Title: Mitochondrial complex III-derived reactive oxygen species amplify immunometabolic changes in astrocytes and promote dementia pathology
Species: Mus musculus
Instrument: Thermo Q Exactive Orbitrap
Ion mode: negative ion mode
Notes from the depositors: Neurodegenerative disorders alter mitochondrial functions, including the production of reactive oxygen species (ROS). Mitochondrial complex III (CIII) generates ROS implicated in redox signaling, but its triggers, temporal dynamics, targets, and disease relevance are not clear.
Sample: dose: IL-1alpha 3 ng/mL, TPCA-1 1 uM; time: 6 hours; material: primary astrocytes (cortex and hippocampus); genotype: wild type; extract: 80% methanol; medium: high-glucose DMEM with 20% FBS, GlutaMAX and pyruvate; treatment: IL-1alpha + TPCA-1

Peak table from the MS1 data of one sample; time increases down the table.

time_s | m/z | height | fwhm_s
715 | 323.078 | 4.6e4 | 10
715 | 325.029 | 3.6e4 | 6
717 | 281.030 | 4.1e5 | 10
717 | 203.023 | 4.0e5 | 77
717 | 237.988 | 2.6e5 | 11
717 | 197.970 | 2.3e5 | 12
717 | 303.012 | 2.1e5 | 10
717 | 166.993 | 1.8e5 | 90
717 | 217.989 | 1.8e5 | 12
717 | 179.064 | 1.8e5 | 13
717 | 175.061 | 1.5e5 | 15
717 | 178.972 | 1.1e5 | 18
717 | 290.965 | 9.1e4 | 11
717 | 154.014 | 8.1e4 | 44
717 | 127.040 | 7.4e4 | 87
717 | 475.026 | 7.1e4 | 9
717 | 138.031 | 6.6e4 | 58
717 | 555.153 | 6.5e4 | 9
717 | 179.067 | 5.8e4 | 10
717 | 431.984 | 5.0e4 | 7
717 | 257.114 | 4.5e4 | 5
717 | 179.119 | 4.1e4 | 11
717 | 394.015 | 4.0e4 | 6
717 | 465.111 | 3.9e4 | 6
717 | 179.070 | 3.5e4 | 10
717 | 284.021 | 3.3e4 | 5
718 | 312.025 | 4.1e5 | 10
718 | 253.009 | 2.9e5 | 11
718 | 334.007 | 2.8e5 | 9
718 | 304.044 | 1.9e5 | 13
718 | 239.067 | 1.9e5 | 16
718 | 179.048 | 1.8e5 | 9
718 | 282.023 | 1.5e5 | 12
718 | 158.910 | 1.2e5 | 11
718 | 228.965 | 1.0e5 | 11
718 | 447.138 | 9.9e4 | 9
718 | 95.025 | 9.4e4 | 100
718 | 252.996 | 9.1e4 | 13
718 | 174.031 | 8.9e4 | 11
718 | 365.001 | 8.3e4 | 7
718 | 304.005 | 8.0e4 | 11
718 | 400.989 | 7.4e4 | 7
718 | 115.076 | 6.5e4 | 82
718 | 318.059 | 6.5e4 | 9
718 | 139.051 | 5.4e4 | 63
718 | 347.059 | 5.3e4 | 13
718 | 342.040 | 4.9e4 | 10
718 | 145.014 | 4.8e4 | 45
718 | 97.972 | 3.7e4 | 12
719 | 478.090 | 2.7e5 | 12
719 | 270.931 | 2.5e5 | 13
719 | 200.056 | 1.9e5 | 15
719 | 268.983 | 1.8e5 | 15
719 | 146.025 | 1.6e5 | 63
719 | 240.063 | 1.6e5 | 9
719 | 162.023 | 1.4e5 | 12
719 | 260.088 | 1.3e5 | 17
719 | 88.988 | 1.1e5 | 23
719 | 276.039 | 9.9e4 | 16
719 | 375.015 | 8.5e4 | 9
719 | 199.967 | 7.7e4 | 12
719 | 121.031 | 7.4e4 | 90
719 | 127.003 | 6.7e4 | 28
719 | 157.014 | 6.2e4 | 41
719 | 250.980 | 5.8e4 | 10
719 | 182.013 | 5.5e4 | 11
719 | 118.969 | 5.2e4 | 18
719 | 142.016 | 5.2e4 | 11
719 | 189.040 | 5.1e4 | 18
719 | 226.065 | 5.1e4 | 7
719 | 471.078 | 4.5e4 | 5
719 | 78.919 | 4.5e4 | 19
719 | 157.025 | 3.7e4 | 49
719 | 245.033 | 3.6e4 | 11
720 | 266.088 | 2.3e5 | 12
720 | 265.083 | 2.3e5 | 11
720 | 359.055 | 1.5e5 | 12
720 | 445.082 | 8.1e4 | 18
720 | 257.176 | 7.2e4 | 46
720 | 402.986 | 6.3e4 | 11
720 | 187.010 | 5.5e4 | 38
720 | 375.080 | 5.1e4 | 10
720 | 174.054 | 4.3e4 | 5
720 | 135.031 | 4.2e4 | 20
720 | 331.072 | 4.2e4 | 11
720 | 130.014 | 3.4e4 | 15
722 | 171.041 | 2.4e5 | 11
722 | 261.038 | 1.8e5 | 9
722 | 360.010 | 1.2e5 | 18
722 | 175.038 | 1.1e5 | 12
722 | 404.023 | 1.0e5 | 7
722 | 189.052 | 1.0e5 | 10
722 | 344.971 | 9.5e4 | 10
722 | 361.065 | 7.9e4 | 7
722 | 438.101 | 7.3e4 | 10
722 | 249.983 | 6.3e4 | 11
722 | 103.004 | 4.2e4 | 23
722 | 295.966 | 4.0e4 | 7
722 | 215.067 | 3.5e4 | 10
722 | 395.011 | 3.3e4 | 6
723 | 177.040 | 3.9e5 | 407
723 | 412.074 | 2.3e5 | 10
723 | 373.029 | 2.0e5 | 9
723 | 193.035 | 1.6e5 | 15
723 | 219.978 | 1.2e5 | 11
723 | 157.087 | 1.1e5 | 89
723 | 393.073 | 1.0e5 | 7
723 | 230.973 | 1.0e5 | 11
723 | 405.091 | 8.9e4 | 10
723 | 310.071 | 8.7e4 | 10
723 | 80.975 | 7.2e4 | 13
723 | 466.167 | 6.4e4 | 10
723 | 314.013 | 5.8e4 | 15
723 | 419.053 | 5.5e4 | 16
723 | 437.032 | 4.8e4 | 5
723 | 374.022 | 4.6e4 | 13
723 | 373.016 | 4.1e4 | 7
724 | 382.042 | 3.7e5 | 10
724 | 346.054 | 3.0e5 | 9
724 | 253.050 | 2.6e5 | 11
724 | 156.030 | 2.1e5 | 18
724 | 158.952 | 1.2e5 | 7
724 | 210.016 | 7.5e4 | 7
724 | 250.973 | 7.4e4 | 10
724 | 313.044 | 7.1e4 | 10
724 | 285.018 | 6.9e4 | 13
724 | 338.109 | 6.1e4 | 9
724 | 640.142 | 5.8e4 | 7
724 | 210.037 | 5.1e4 | 7
724 | 236.929 | 4.8e4 | 9
724 | 252.988 | 4.8e4 | 6
724 | 328.950 | 4.7e4 | 7
724 | 135.020 | 4.2e4 | 17
724 | 252.924 | 3.4e4 | 7
725 | 351.047 | 2.3e5 | 11
725 | 288.006 | 1.9e5 | 10
725 | 267.989 | 1.1e5 | 11
725 | 593.077 | 6.1e4 | 6
725 | 584.066 | 6.1e4 | 9
725 | 319.036 | 4.2e4 | 5
725 | 247.984 | 3.9e4 | 9
725 | 102.970 | 3.2e4 | 6
726 | 120.981 | 3.6e5 | 12
726 | 443.046 | 3.3e5 | 11
726 | 292.019 | 1.9e5 | 12
726 | 211.025 | 1.5e5 | 10
726 | 259.022 | 1.5e5 | 11
726 | 291.083 | 9.5e4 | 6
726 | 843.136 | 9.4e4 | 7
726 | 562.083 | 9.3e4 | 10
726 | 329.987 | 8.9e4 | 17
726 | 443.033 | 7.3e4 | 10
726 | 309.953 | 7.1e4 | 6
726 | 311.976 | 5.3e4 | 9
726 | 201.017 | 4.8e4 | 7
726 | 171.139 | 4.8e4 | 63
726 | 432.095 | 4.7e4 | 6
726 | 773.118 | 4.6e4 | 6
726 | 795.099 | 4.3e4 | 7
726 | 541.023 | 3.5e4 | 11
728 | 632.099 | 4.3e5 | 7
728 | 289.995 | 1.8e5 | 9
728 | 654.084 | 1.7e5 | 9
728 | 517.112 | 1.0e5 | 11
728 | 519.040 | 9.6e4 | 10
728 | 865.116 | 8.6e4 | 7
728 | 323.028 | 8.4e4 | 13
728 | 503.999 | 7.9e4 | 7
728 | 87.045 | 5.0e4 | 27
728 | 387.071 | 4.6e4 | 7
728 | 676.063 | 4.4e4 | 5
728 | 108.045 | 4.1e4 | 21
728 | 501.030 | 3.9e4 | 5
728 | 481.031 | 3.4e4 | 7
728 | 173.045 | 3.4e4 | 12
729 | 637.057 | 1.7e5 | 9
729 | 508.012 | 1.6e5 | 16
729 | 96.009 | 8.2e4 | 108
729 | 154.928 | 6.3e4 | 20
729 | 370.054 | 6.0e4 | 7
729 | 274.008 | 3.7e4 | 7
730 | 341.004 | 4.0e5 | 11
730 | 260.023 | 3.6e5 | 22
730 | 243.027 | 9.5e4 | 13
730 | 154.051 | 6.9e4 | 81
730 | 824.175 | 4.4e4 | 7
730 | 448.004 | 4.2e4 | 16
730 | 152.046 | 3.3e4 | 18
731 | 344.038 | 3.1e5 | 10
731 | 380.026 | 2.5e5 | 9
731 | 257.033 | 1.3e5 | 12
731 | 332.038 | 7.7e4 | 9
731 | 638.126 | 6.4e4 | 9
731 | 400.971 | 6.0e4 | 7
731 | 127.004 | 5.9e4 | 15
731 | 402.008 | 5.9e4 | 5
731 | 195.041 | 4.2e4 | 13
731 | 165.067 | 3.4e4 | 12
731 | 83.218 | 3.2e4 | 5
733 | 324.945 | 4.1e5 | 9
733 | 331.043 | 1.7e5 | 9
733 | 476.074 | 1.3e5 | 9
733 | 684.050 | 9.5e4 | 7
733 | 342.956 | 8.3e4 | 6
733 | 431.070 | 7.6e4 | 5
733 | 169.062 | 5.6e4 | 26
733 | 402.922 | 4.8e4 | 5
733 | 322.043 | 4.7e4 | 13
733 | 261.109 | 4.5e4 | 6
733 | 635.121 | 4.0e4 | 6
733 | 168.030 | 4.0e4 | 28
733 | 591.061 | 3.9e4 | 6
733 | 349.053 | 3.8e4 | 7
733 | 142.014 | 3.5e4 | 11
733 | 154.026 | 3.2e4 | 12
734 | 228.957 | 2.5e5 | 7
734 | 839.091 | 1.5e5 | 9
734 | 817.110 | 1.3e5 | 10
734 | 460.086 | 1.1e5 | 10
734 | 335.157 | 8.8e4 | 13
734 | 248.957 | 7.5e4 | 10
734 | 688.065 | 7.3e4 | 6
734 | 236.992 | 5.6e4 | 21
734 | 250.993 | 5.5e4 | 5
734 | 166.051 | 4.6e4 | 28
734 | 248.965 | 3.4e4 | 6
735 | 329.028 | 2.3e5 | 6
735 | 221.024 | 1.8e5 | 81
735 | 497.101 | 1.7e5 | 9
735 | 380.945 | 1.6e5 | 5
735 | 356.999 | 1.1e5 | 6
735 | 151.521 | 1.0e5 | 7
735 | 183.041 | 9.6e4 | 12
735 | 710.047 | 6.8e4 | 6
735 | 503.057 | 5.6e4 | 5
735 | 201.052 | 4.8e4 | 15
735 | 362.031 | 4.5e4 | 10
735 | 440.911 | 4.1e4 | 5
735 | 219.062 | 3.3e4 | 7
735 | 168.983 | 3.2e4 | 6
736 | 399.009 | 3.3e5 | 5
736 | 265.974 | 3.0e5 | 7
736 | 726.033 | 1.7e5 | 5
736 | 307.151 | 1.1e5 | 13
736 | 112.051 | 8.9e4 | 18
736 | 239.034 | 7.8e4 | 10
736 | 365.999 | 6.5e4 | 6
736 | 269.916 | 6.3e4 | 6
737 | 704.051 | 1.7e5 | 7
737 | 345.016 | 1.4e5 | 5
737 | 262.093 | 7.7e4 | 24
737 | 387.117 | 6.2e4 | 11
737 | 261.027 | 4.1e4 | 17
739 | 405.982 | 4.2e5 | 10
739 | 308.005 | 3.8e5 | 10
739 | 193.953 | 2.8e5 | 7
739 | 197.894 | 2.5e5 | 7
739 | 224.023 | 2.0e5 | 5
739 | 268.983 | 2.0e5 | 8
739 | 194.900 | 1.4e5 | 6
739 | 257.007 | 1.3e5 | 6
739 | 388.890 | 1.2e5 | 4
739 | 404.053 | 1.2e5 | 30
739 | 358.000 | 8.9e4 | 10
739 | 608.836 | 7.9e4 | 6
739 | 125.044 | 6.4e4 | 92
739 | 336.062 | 4.9e4 | 6
740 | 445.052 | 3.5e5 | 16
740 | 241.059 | 2.6e5 | 14
740 | 523.998 | 1.8e5 | 6
740 | 339.036 | 9.6e4 | 7
740 | 240.978 | 7.2e4 | 32
740 | 199.170 | 6.8e4 | 51
741 | 237.988 | 3.9e5 | 8
741 | 73.029 | 3.6e5 | 21
741 | 245.006 | 1.5e5 | 10
741 | 96.981 | 1.1e5 | 11
741 | 300.909 | 6.5e4 | 6
742 | 184.986 | 4.0e5 | 25
742 | 214.996 | 2.5e5 | 8
742 | 397.889 | 2.1e5 | 10
742 | 96.980 | 1.7e5 | 8
742 | 184.061 | 1.4e5 | 5
743 | 415.845 | 3.4e5 | 28
743 | 510.843 | 3.0e5 | 16
743 | 202.072 | 2.5e5 | 13
743 | 126.031 | 1.8e5 | 5
743 | 173.009 | 7.2e4 | 12
745 | 392.904 | 3.5e5 | 13
745 | 264.952 | 3.4e5 | 14
745 | 73.232 | 2.5e5 | 16
745 | 126.020 | 1.9e5 | 303
745 | 289.990 | 7.0e4 | 18
745 | 77.884 | 6.9e4 | 11
745 | 537.742 | 5.3e4 | 13
746 | 140.976 | 3.4e5 | 17
746 | 148.033 | 1.8e5 | 11
746 | 277.032 | 1.6e5 | 11
746 | 330.879 | 1.5e5 | 6
746 | 154.975 | 1.4e5 | 8
746 | 73.215 | 6.8e4 | 18
747 | 276.936 | 4.3e5 | 21
747 | 292.901 | 3.0e5 | 14
747 | 791.319 | 1.8e5 | 7
747 | 189.051 | 1.6e5 | 18
747 | 880.782 | 1.5e5 | 21
747 | 123.020 | 1.4e5 | 115
747 | 158.922 | 9.3e4 | 14
748 | 194.964 | 4.2e5 | 12
748 | 135.045 | 3.2e5 | 407
748 | 314.892 | 2.9e5 | 14
748 | 236.902 | 2.8e5 | 24
748 | 732.721 | 2.5e5 | 24
748 | 194.986 | 2.0e5 | 14
748 | 634.744 | 2.0e5 | 17
748 | 146.028 | 1.8e5 | 10
748 | 292.790 | 1.1e5 | 13
748 | 632.769 | 5.1e4 | 11
749 | 96.995 | 4.3e5 | 8
749 | 782.806 | 2.8e5 | 21
749 | 292.945 | 2.5e5 | 5
749 | 80.963 | 2.2e5 | 17
749 | 176.950 | 2.2e5 | 8
749 | 413.870 | 1.4e5 | 12
749 | 157.087 | 1.3e5 | 5
749 | 162.019 | 1.2e5 | 8
749 | 157.014 | 1.1e5 | 19
749 | 78.962 | 1.1e5 | 7
749 | 293.058 | 6.4e4 | 10
751 | 176.948 | 2.8e5 | 17
751 | 176.999 | 2.1e5 | 17
751 | 316.868 | 1.8e5 | 10
751 | 178.960 | 1.8e5 | 27
751 | 137.035 | 1.5e5 | 11
751 | 192.014 | 1.3e5 | 14
751 | 191.056 | 1.3e5 | 12
751 | 139.015 | 1.2e5 | 11
751 | 618.784 | 9.5e4 | 27
752 | 432.856 | 1.2e5 | 17
752 | 180.066 | 3.6e4 | 13
753 | 132.030 | 1.4e5 | 25
753 | 127.003 | 5.1e4 | 8
754 | 496.862 | 3.5e5 | 28
754 | 273.001 | 2.7e5 | 11
754 | 175.947 | 1.9e5 | 21
754 | 278.934 | 4.6e4 | 11
756 | 416.842 | 1.7e5 | 13
756 | 103.040 | 1.2e5 | 27
756 | 143.071 | 1.2e5 | 302
756 | 157.050 | 7.7e4 | 7
757 | 198.917 | 3.1e5 | 27
757 | 255.233 | 1.7e5 | 308
757 | 454.976 | 9.6e4 | 16
757 | 232.902 | 9.2e4 | 21
757 | 181.072 | 8.3e4 | 15
757 | 159.066 | 8.3e4 | 300
757 | 160.061 | 7.7e4 | 6
757 | 155.010 | 7.5e4 | 6
757 | 138.031 | 7.2e4 | 240
758 | 166.993 | 1.8e5 | 305
758 | 416.850 | 1.7e5 | 28
758 | 140.035 | 1.7e5 | 305
758 | 87.020 | 1.6e5 | 305
758 | 436.827 | 1.5e5 | 35
758 | 207.051 | 9.2e4 | 263
758 | 101.061 | 7.1e4 | 9
758 | 177.078 | 6.7e4 | 4
758 | 143.046 | 6.3e4 | 5
758 | 166.051 | 6.3e4 | 10
758 | 180.059 | 5.8e4 | 6
758 | 176.918 | 4.9e4 | 10
758 | 255.913 | 3.7e4 | 5
758 | 195.005 | 3.5e4 | 11
759 | 261.028 | 1.1e5 | 7
759 | 117.056 | 8.1e4 | 297
759 | 296.895 | 6.7e4 | 30
759 | 298.856 | 5.7e4 | 13
759 | 96.982 | 4.7e4 | 11
759 | 512.837 | 4.1e4 | 6
760 | 96.944 | 2.1e5 | 14
760 | 102.056 | 9.9e4 | 298
760 | 158.046 | 8.7e4 | 75
760 | 165.055 | 7.0e4 | 33
760 | 535.784 | 6.6e4 | 7
760 | 314.880 | 5.0e4 | 9
762 | 560.139 | 1.7e5 | 15
762 | 260.025 | 1.3e5 | 10
762 | 86.025 | 9.5e4 | 160
762 | 156.066 | 7.8e4 | 35
762 | 495.866 | 7.5e4 | 9
762 | 242.985 | 6.5e4 | 25
762 | 478.921 | 6.1e4 | 14
762 | 791.319 | 5.6e4 | 11
762 | 300.909 | 5.2e4 | 16
762 | 182.046 | 4.9e4 | 12
762 | 316.909 | 4.7e4 | 24
762 | 143.054 | 4.7e4 | 31
762 | 645.735 | 3.8e4 | 9
763 | 195.016 | 1.4e5 | 7
763 | 123.056 | 1.2e5 | 299
